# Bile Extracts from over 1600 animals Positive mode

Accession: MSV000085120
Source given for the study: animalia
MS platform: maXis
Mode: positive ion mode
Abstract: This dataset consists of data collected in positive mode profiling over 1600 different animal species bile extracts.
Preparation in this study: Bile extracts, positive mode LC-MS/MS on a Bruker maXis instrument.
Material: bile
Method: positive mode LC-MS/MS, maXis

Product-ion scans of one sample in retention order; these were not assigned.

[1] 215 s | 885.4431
(282.133 8)
(395.231 6)
(445.191 9)
(542.248 23)
(543.250 6)
(574.274 6)
(639.294 74)
(640.303 22)
(641.309 6)
(671.321 100)
(672.262 8)
(672.326 33)
(673.329 8)
(885.453 15)

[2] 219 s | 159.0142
(100.933 23)
(114.950 26)
(116.067 16)
(130.062 100)
(132.963 22)
(151.024 46)

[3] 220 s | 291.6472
(110.071 39)
(129.102 51)
(156.077 95)
(159.112 38)
(175.120 16)
(199.109 16)
(207.036 15)
(217.117 64)
(225.042 100)
(226.046 14)
(227.102 20)
(241.024 21)
(255.143 26)
(268.977 18)

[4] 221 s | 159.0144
(97.036 45)
(114.955 61)
(115.971 52)
(116.070 48)
(121.079 50)
(129.095 45)
(130.062 89)
(130.089 100)
(132.935 66)
(132.961 77)
(133.013 96)
(134.938 49)
(150.970 52)
(156.036 55)

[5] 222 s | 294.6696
(121.065 12)
(126.021 18)
(129.100 30)
(147.114 13)
(151.113 12)
(159.114 49)
(163.965 13)
(173.133 18)
(181.978 22)
(186.124 19)
(199.990 100)
(217.119 69)
(218.002 61)
(272.988 17)

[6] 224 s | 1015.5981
(319.241 2)
(337.251 15)
(338.254 4)
(462.266 100)
(463.269 28)
(464.273 13)
(465.276 3)
(480.276 38)
(481.279 11)
(482.279 3)
(498.287 22)
(499.290 6)
(516.299 7)
(517.303 2)

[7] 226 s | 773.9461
(319.241 3)
(337.251 15)
(338.254 4)
(462.265 100)
(463.269 29)
(464.267 8)
(480.276 42)
(481.279 13)
(482.277 4)
(498.285 28)
(499.291 8)
(500.287 3)
(516.297 11)
(517.301 3)

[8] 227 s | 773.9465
(319.240 3)
(337.251 15)
(338.255 4)
(462.265 100)
(463.269 29)
(464.266 9)
(480.276 42)
(481.279 12)
(482.278 4)
(498.286 29)
(499.290 8)
(500.289 3)
(516.297 11)
(517.299 3)

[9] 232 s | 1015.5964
(319.242 3)
(337.249 14)
(338.254 3)
(462.265 100)
(463.270 25)
(464.270 10)
(465.271 2)
(468.294 3)
(480.276 34)
(481.283 10)
(482.280 3)
(498.287 18)
(499.294 6)
(516.298 7)

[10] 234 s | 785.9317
(337.251 16)
(338.255 5)
(462.265 100)
(463.268 28)
(464.263 9)
(480.274 28)
(481.281 9)
(498.287 22)
(499.285 6)
(502.261 8)
(516.304 7)
(520.264 12)
(538.282 51)
(539.283 12)

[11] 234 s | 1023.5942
(462.264 100)
(463.270 30)
(464.267 10)
(480.276 100)
(481.279 28)
(482.276 11)
(498.287 99)
(499.290 34)
(500.290 11)
(516.297 67)
(517.301 18)
(1013.586 12)
(1014.586 9)
(1015.591 9)

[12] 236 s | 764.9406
(319.240 2)
(337.250 18)
(338.254 5)
(462.265 100)
(463.270 31)
(464.266 10)
(480.277 44)
(481.280 12)
(482.278 4)
(498.287 26)
(499.288 6)
(503.307 4)
(516.299 9)
(517.301 2)

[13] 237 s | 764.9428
(319.236 3)
(337.249 20)
(338.254 3)
(462.265 100)
(463.270 31)
(464.269 9)
(480.276 41)
(481.277 11)
(482.282 4)
(498.286 21)
(499.283 5)
(503.304 4)
(516.299 7)
(517.301 3)

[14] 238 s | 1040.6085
(462.266 99)
(463.271 33)
(480.276 97)
(481.281 32)
(498.287 100)
(499.290 36)
(500.285 16)
(516.298 61)
(517.302 23)
(538.282 44)
(539.279 17)
(1031.594 79)
(1032.599 49)
(1033.602 23)

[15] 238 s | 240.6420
(108.012 20)
(119.085 11)
(126.023 100)
(133.101 10)
(143.084 15)
(145.099 17)
(159.116 12)
(169.104 10)
(171.118 14)
(192.138 12)
(199.145 11)
(209.129 13)
(211.148 12)
(237.168 10)

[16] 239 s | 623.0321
(289.943 7)
(331.954 11)
(351.962 8)
(393.970 19)
(413.975 14)
(415.971 16)
(455.985 19)
(457.983 6)
(475.990 20)
(477.989 38)
(540.005 98)
(541.009 12)
(558.016 35)
(623.031 100)

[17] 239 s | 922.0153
(319.242 3)
(337.252 6)
(338.260 2)
(408.212 2)
(408.250 2)
(462.264 31)
(463.268 10)
(464.272 3)
(480.278 7)
(481.282 3)
(498.294 3)
(789.974 3)
(812.465 2)
(922.014 100)

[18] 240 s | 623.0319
(289.943 8)
(331.954 12)
(351.962 9)
(393.969 24)
(413.977 16)
(415.972 13)
(455.987 21)
(457.983 8)
(475.993 24)
(477.989 40)
(540.005 100)
(541.008 13)
(558.018 31)
(623.031 93)

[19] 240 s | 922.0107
(227.143 2)
(319.240 3)
(337.249 12)
(338.254 3)
(462.268 31)
(463.267 7)
(464.279 4)
(480.271 9)
(481.282 3)
(498.283 5)
(698.416 4)
(789.994 3)
(812.464 3)
(922.015 100)

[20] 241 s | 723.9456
(319.244 5)
(337.250 20)
(338.256 5)
(412.222 6)
(416.295 100)
(417.302 26)
(418.304 4)
(422.270 5)
(462.266 83)
(463.268 21)
(464.263 8)
(480.277 20)
(481.273 7)
(498.291 6)

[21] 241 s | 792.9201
(337.253 21)
(338.256 6)
(462.266 100)
(463.268 29)
(464.270 9)
(480.204 4)
(480.275 31)
(481.279 14)
(498.289 16)
(499.293 6)
(500.212 6)
(516.303 5)
(538.284 8)
(554.247 7)

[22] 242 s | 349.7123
(112.085 4)
(115.090 4)
(129.102 6)
(169.128 6)
(185.104 16)
(211.150 12)
(215.134 19)
(253.165 100)
(254.164 14)
(270.192 39)
(271.190 8)
(282.184 4)
(299.213 8)
(341.261 14)

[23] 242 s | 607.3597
(126.022 8)
(208.063 8)
(215.139 8)
(227.148 12)
(227.175 18)
(319.241 13)
(337.252 45)
(338.249 11)
(349.228 8)
(462.266 100)
(463.268 30)
(480.273 12)
(484.283 30)
(485.282 11)

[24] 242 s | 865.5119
(337.248 16)
(462.267 100)
(463.271 25)
(464.270 9)
(480.276 41)
(481.270 9)
(482.273 4)
(498.288 21)
(499.292 6)
(516.300 6)
(607.862 4)
(698.417 66)
(699.423 29)
(700.421 10)

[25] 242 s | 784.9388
(337.252 19)
(413.261 8)
(462.269 100)
(463.270 33)
(464.267 10)
(480.277 43)
(481.282 12)
(498.286 21)
(499.292 8)
(516.297 9)
(520.271 18)
(538.283 74)
(539.283 25)
(540.281 6)

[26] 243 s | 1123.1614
(337.240 9)
(462.268 100)
(463.267 25)
(480.277 82)
(481.277 27)
(498.284 68)
(499.294 16)
(500.282 10)
(516.298 26)
(517.304 13)
(698.415 58)
(699.433 28)
(1031.589 22)
(1032.609 17)

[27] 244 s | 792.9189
(337.250 23)
(338.257 8)
(462.266 100)
(463.269 32)
(464.265 8)
(480.277 60)
(481.278 16)
(482.274 7)
(498.285 27)
(499.287 8)
(500.213 6)
(504.318 9)
(516.297 15)
(538.279 9)

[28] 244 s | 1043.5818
(462.265 55)
(463.271 12)
(464.275 6)
(480.276 66)
(481.280 20)
(482.285 6)
(498.288 100)
(499.291 27)
(500.293 8)
(516.295 39)
(517.301 12)
(538.278 8)
(1031.593 9)
(1032.592 6)

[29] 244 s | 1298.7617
(462.266 32)
(464.279 69)
(465.282 16)
(480.278 53)
(481.271 17)
(482.292 45)
(498.282 100)
(499.293 40)
(500.301 34)
(516.293 38)
(997.592 14)
(999.610 28)
(1000.613 14)
(1015.596 14)

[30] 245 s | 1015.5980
(337.250 15)
(462.265 100)
(463.269 28)
(464.279 79)
(465.283 21)
(466.283 6)
(480.276 48)
(481.278 11)
(482.289 13)
(483.293 4)
(498.286 28)
(499.289 10)
(500.293 4)
(516.296 9)
